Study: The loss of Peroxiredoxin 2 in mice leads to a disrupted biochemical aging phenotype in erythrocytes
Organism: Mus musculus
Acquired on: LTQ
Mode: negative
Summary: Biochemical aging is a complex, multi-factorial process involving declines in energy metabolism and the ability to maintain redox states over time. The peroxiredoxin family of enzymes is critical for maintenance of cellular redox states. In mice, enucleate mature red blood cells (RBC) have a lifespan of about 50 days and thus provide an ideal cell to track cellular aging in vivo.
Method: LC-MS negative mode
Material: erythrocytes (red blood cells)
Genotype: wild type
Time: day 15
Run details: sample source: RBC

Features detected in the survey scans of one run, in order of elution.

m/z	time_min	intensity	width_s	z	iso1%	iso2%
293.3	1.04	1.0e3	2	-	-	-
200.1	1.04	2.7e3	4	-	-	-
244.2	1.04	1.5e3	4	-	-	-
160.3	1.05	2.2e3	6	-	-	-
316.8	1.08	2.1e3	6	-	-	-
434.1	1.08	3.4e3	4	1	17	15
224.1	1.09	4.5e3	2	-	-	-
246.9	1.09	1.4e3	9	-	-	-
338.1	1.10	2.9e3	5	-	-	-
340.5	1.10	9.9e2	4	-	-	-
196.9	1.11	1.3e4	3	1	16	-
325.1	1.11	2.1e3	4	-	-	-
167.1	1.11	6.1e3	4	-	-	-
212.2	1.11	4.0e3	5	-	-	-
196.1	1.11	3.0e3	3	-	-	-
211.1	1.11	2.4e3	10	-	-	-
251.1	1.11	2.4e3	3	-	-	-
341.1	1.11	2.2e3	3	-	-	-
325.2	1.11	1.6e3	4	-	-	-
630.9	1.11	1.3e3	2	1	49	23
295.1	1.11	1.0e3	2	-	-	-
301.0	1.11	1.0e3	4	-	-	-
302.1	1.12	1.8e3	3	-	-	-
339.1	1.12	9.9e2	3	-	-	-
249.1	1.13	1.4e3	7	-	-	-
662.9	1.13	1.3e3	3	-	-	-
482.3	1.13	1.0e3	3	1	33	-
268.6	1.14	9.8e2	2	-	-	-
422.9	1.15	2.3e3	2	-	-	-
244.8	1.17	2.7e3	5	-	-	-
345.2	1.18	9.8e2	3	-	-	-
360.1	1.19	2.7e3	2	1	22	-
316.6	1.21	1.9e3	14	-	-	-
246.1	1.21	1.5e3	11	-	-	-
328.5	1.21	1.2e3	5	-	-	-
378.1	1.21	3.2e3	3	1	26	-
623.9	1.22	1.1e3	3	-	-	-
268.0	1.22	1.1e3	3	-	-	-
355.1	1.23	1.2e3	3	-	-	-
320.3	1.24	3.3e3	2	1	12	-
309.1	1.25	1.4e3	2	-	-	-
304.0	1.25	9.8e2	2	-	-	-
235.0	1.26	2.1e3	2	-	-	-
293.1	1.26	1.2e3	2	-	-	-
447.1	1.27	1.1e3	2	-	-	-
326.1	1.27	3.1e3	3	-	-	-
282.5	1.28	1.6e3	4	-	-	-
566.2	1.28	1.4e3	4	-	-	-
246.8	1.29	1.8e3	3	-	-	-
396.9	1.30	1.4e3	3	-	-	-
360.0	1.30	1.1e3	3	-	-	-
329.0	1.30	1.1e3	2	-	-	-
285.3	1.30	1.1e3	5	-	-	-
274.3	1.32	5.3e3	2	1	16	-
694.2	1.32	2.4e3	2	-	-	-
848.8	1.32	1.4e3	2	-	-	-
346.8	1.32	1.4e3	3	-	-	-
697.3	1.32	1.3e3	2	-	-	-
759.8	1.32	1.2e3	3	-	-	-
697.8	1.33	4.6e3	1	-	-	-
540.1	1.33	3.6e3	1	1	37	-
692.1	1.33	1.9e3	3	-	-	-
683.7	1.33	1.6e3	3	-	-	-
707.0	1.33	1.3e3	1	-	-	-
760.9	1.33	1.2e3	2	1	49	-
206.3	1.33	1.0e3	4	-	-	-
350.2	1.34	1.6e3	2	-	-	-
682.1	1.34	1.2e3	2	-	-	-
246.4	1.35	1.5e3	2	-	-	-
224.1	1.36	3.5e3	4	-	-	-
244.7	1.36	2.3e3	3	-	-	-
252.2	1.36	1.0e3	5	-	-	-
309.1	1.37	1.5e3	2	-	-	-
331.5	1.37	1.1e3	4	-	-	-
466.0	1.38	5.7e3	3	1	21	-
144.3	1.38	3.4e3	30	-	-	-
328.2	1.38	2.6e3	4	-	-	-
222.8	1.39	8.2e3	2	-	-	-
402.2	1.39	2.9e3	2	1	21	-
240.3	1.39	1.7e3	2	-	-	-
242.3	1.39	1.2e3	4	-	-	-
234.2	1.39	1.1e3	2	-	-	-
194.0	1.40	4.5e3	2	-	-	-
253.4	1.40	4.3e3	4	-	-	-
120.4	1.40	3.0e3	6	-	-	-
267.0	1.40	4.8e3	1	1	26	-
266.4	1.40	2.4e3	3	-	-	-
160.2	1.40	1.8e3	9	-	-	-
305.2	1.40	1.7e3	2	-	-	-
306.1	1.40	1.6e3	19	-	-	-
289.2	1.40	1.5e3	2	-	-	-
192.1	1.40	1.4e3	5	-	-	-
239.4	1.40	1.1e3	2	-	-	-
130.2	1.41	7.1e3	2	-	-	-
217.0	1.41	2.8e3	4	-	-	-
178.2	1.41	2.5e3	5	-	-	-
221.1	1.41	1.4e3	4	-	-	-
407.0	1.42	6.5e3	2	-	-	-
376.2	1.42	1.4e3	3	-	-	-
409.1	1.42	1.1e3	2	1	18	-
